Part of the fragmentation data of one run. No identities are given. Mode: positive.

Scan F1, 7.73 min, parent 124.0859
strong (>30%): 124.085
medium (5-30%): 80.039 84.960 95.047 107.073 116.957
weak (<5%): 83.059

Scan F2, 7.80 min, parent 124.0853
strong (>30%): 124.086
medium (5-30%): 80.052 110.957
weak (<5%): 79.053

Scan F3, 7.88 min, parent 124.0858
strong (>30%): 124.085
medium (5-30%): 83.058 84.063 99.007 106.074 107.057

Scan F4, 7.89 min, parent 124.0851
strong (>30%): 124.086
medium (5-30%): 119.959
weak (<5%): 84.059

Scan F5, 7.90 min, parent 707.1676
strong (>30%): 707.168
medium (5-30%): 167.055 223.064 225.044 227.037 297.084 299.063 301.052 371.102 372.102 431.087
weak (<5%): 298.076 355.069 357.070

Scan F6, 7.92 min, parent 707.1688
strong (>30%): 707.169
medium (5-30%): 223.071 225.048 299.079 355.073 357.074 371.097
weak (<5%): 227.041 268.994 283.062 286.011 372.089 375.098 430.088

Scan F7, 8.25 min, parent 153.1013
strong (>30%): 153.103
medium (5-30%): 89.992 111.090 122.080 124.108 134.059 135.090

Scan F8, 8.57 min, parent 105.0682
strong (>30%): 104.107 105.068
medium (5-30%): 104.057 105.108

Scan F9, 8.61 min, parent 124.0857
strong (>30%): 124.085
medium (5-30%): 106.072
weak (<5%): 105.064 117.967

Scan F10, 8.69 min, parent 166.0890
strong (>30%): 120.078
medium (5-30%): 103.055 124.087 125.068 131.087 133.059 137.080 140.126 148.084 149.063 150.079
weak (<5%): 119.082 132.065 151.086

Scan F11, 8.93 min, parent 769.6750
strong (>30%): 769.673
medium (5-30%): 164.979 178.999 180.980 194.996 196.979 197.010 198.989 199.010 213.006 215.005 229.001 232.990 247.007

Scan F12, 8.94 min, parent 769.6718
strong (>30%): 194.997 769.674
medium (5-30%): 164.982 178.999 180.981 197.009 198.990 210.989 213.005 214.005 214.988 229.001 247.009 267.090

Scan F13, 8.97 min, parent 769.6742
strong (>30%): 194.996 197.013 198.990 213.005 229.000 769.675
medium (5-30%): 179.001 180.980 182.994 196.977 214.985 230.001 232.995 247.014

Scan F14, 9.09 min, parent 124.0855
strong (>30%): 124.086
weak (<5%): 107.057 108.044

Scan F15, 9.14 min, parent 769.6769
strong (>30%): 769.675
medium (5-30%): 164.984 179.002 180.981 194.996 196.972 197.011 198.994 210.991 213.006 214.988 229.001 247.005
weak (<5%): 215.984

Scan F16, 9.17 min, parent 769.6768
strong (>30%): 769.673
medium (5-30%): 164.983 179.001 180.980 194.994 197.011 198.989 213.006 214.989 229.001 232.998
weak (<5%): 196.976 210.989 247.007

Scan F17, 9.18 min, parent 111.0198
strong (>30%): 88.003 97.009 106.014
medium (5-30%): 79.000 83.046 83.998 89.001 98.010 98.048 98.997 103.957 107.011
weak (<5%): 79.995 101.011

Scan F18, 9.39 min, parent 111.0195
strong (>30%): 97.009 106.013
medium (5-30%): 78.997 88.002 98.007 107.009 111.021

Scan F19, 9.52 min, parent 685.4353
strong (>30%): 685.437
weak (<5%): 86.095 124.089 181.154 195.069 209.003 243.139 288.169 336.293 384.133 608.421 665.460 683.463 683.514

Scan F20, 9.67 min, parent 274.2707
strong (>30%): 274.271
medium (5-30%): 88.084 106.084 120.077 177.104 231.147 256.269

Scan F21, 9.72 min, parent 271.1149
strong (>30%): 271.117
medium (5-30%): 90.973 106.087 124.090 136.122 183.176 201.097 211.143 218.185

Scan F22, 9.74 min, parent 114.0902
strong (>30%): 114.090
medium (5-30%): 101.507

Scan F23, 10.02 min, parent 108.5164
strong (>30%): 88.003 97.009 106.015 107.013
medium (5-30%): 76.926 78.997 93.001 94.000 96.010 97.060 98.006 100.021

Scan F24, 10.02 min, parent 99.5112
strong (>30%): 88.003 97.008
medium (5-30%): 78.999 89.000 98.006

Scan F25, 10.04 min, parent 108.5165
strong (>30%): 87.003 96.008 97.009 98.011 106.015
medium (5-30%): 77.999 85.006 86.007 88.001 95.010 95.029 105.015 107.013
weak (<5%): 89.002

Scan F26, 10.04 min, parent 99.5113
strong (>30%): 88.003 97.008
medium (5-30%): 89.002 96.007 98.006
weak (<5%): 87.004 92.948

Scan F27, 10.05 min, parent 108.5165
strong (>30%): 87.003 96.009
medium (5-30%): 77.997 86.005 88.003 95.010 97.009 105.014 106.015
weak (<5%): 98.014

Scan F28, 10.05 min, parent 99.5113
strong (>30%): 87.003 88.003 97.008
medium (5-30%): 89.000 90.946 96.008 98.006

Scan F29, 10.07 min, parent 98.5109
strong (>30%): 87.003 96.008 97.009
medium (5-30%): 77.998 88.003 90.947 95.010
weak (<5%): 82.996 86.006

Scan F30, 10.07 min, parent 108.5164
strong (>30%): 87.003 96.008
medium (5-30%): 77.998 86.005 95.009 105.015

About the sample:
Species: Escherichia coli
MS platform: maXis 4G
Study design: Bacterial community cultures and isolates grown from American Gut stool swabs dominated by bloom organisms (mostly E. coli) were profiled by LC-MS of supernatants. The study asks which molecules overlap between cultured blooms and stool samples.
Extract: solid-phase extraction, methanol eluate
Material: culture supernatant
Medium: tryptic soy broth
Project: AMG Bloom Attack
MassIVE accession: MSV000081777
